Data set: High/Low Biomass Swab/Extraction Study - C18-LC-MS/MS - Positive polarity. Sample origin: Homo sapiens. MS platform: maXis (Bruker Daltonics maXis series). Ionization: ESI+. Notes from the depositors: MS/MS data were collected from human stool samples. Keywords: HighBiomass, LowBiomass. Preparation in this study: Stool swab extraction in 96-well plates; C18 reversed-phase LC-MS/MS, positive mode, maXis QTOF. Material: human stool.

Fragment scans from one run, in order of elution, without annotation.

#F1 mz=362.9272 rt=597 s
(226.952,999)
(158.966,582)
(90.977,515)
(361.143,163)
(192.138,140)
(159.963,121)
(224.083,119)
(259.155,115)
(283.170,113)
(130.098,103)
(277.163,101)
(191.111,98)
(228.119,98)
(161.105,96)

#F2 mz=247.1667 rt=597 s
(124.087,999)
(247.168,216)
(125.087,147)
(206.141,131)
(107.059,72)
(232.151,64)
(165.114,60)
(186.117,59)
(189.114,58)
(87.043,56)
(201.058,55)
(87.060,50)
(172.096,49)
(125.975,46)

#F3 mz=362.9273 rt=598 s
(226.951,999)
(90.977,559)
(158.962,381)
(168.117,220)
(361.144,192)
(201.111,189)
(228.960,158)
(325.209,144)
(264.146,137)
(260.112,130)
(331.978,130)
(159.002,127)
(160.971,127)
(296.108,127)

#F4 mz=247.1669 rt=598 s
(124.086,999)
(203.127,439)
(148.089,427)
(190.105,415)
(230.183,409)
(183.972,307)
(153.141,301)
(125.057,289)
(206.139,289)
(181.974,271)
(188.119,271)
(207.150,265)
(240.883,265)
(125.093,253)

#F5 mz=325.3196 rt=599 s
(261.894,999)
(251.943,386)
(280.912,381)
(323.190,381)
(99.119,374)
(251.912,369)
(285.278,321)
(125.090,297)
(158.967,291)
(277.156,291)
(163.069,279)
(242.859,274)
(243.886,274)
(302.132,267)

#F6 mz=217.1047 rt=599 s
(217.104,999)
(177.118,565)
(175.134,547)
(137.084,537)
(157.073,528)
(134.070,500)
(159.118,481)
(116.977,471)
(133.929,443)
(174.960,368)
(130.087,264)

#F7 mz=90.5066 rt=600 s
(88.022,999)
(88.003,921)
(79.017,718)
(87.005,653)
(89.002,371)
(79.000,274)
(77.998,228)
(83.995,143)
(79.995,133)

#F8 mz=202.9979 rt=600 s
(133.972,999)
(179.976,944)
(180.978,779)
(135.989,736)
(175.086,736)
(198.139,736)
(138.082,692)
(161.967,658)
(143.997,647)
(196.974,647)
(198.000,626)
(121.083,582)
(178.956,571)
(162.940,560)

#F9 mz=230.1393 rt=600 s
(230.137,999)
(205.138,333)
(188.975,329)
(186.093,315)
(143.982,302)
(183.970,285)
(96.079,272)
(109.099,272)
(102.987,263)
(124.089,259)
(165.962,259)
(218.002,254)
(195.904,250)
(149.067,241)
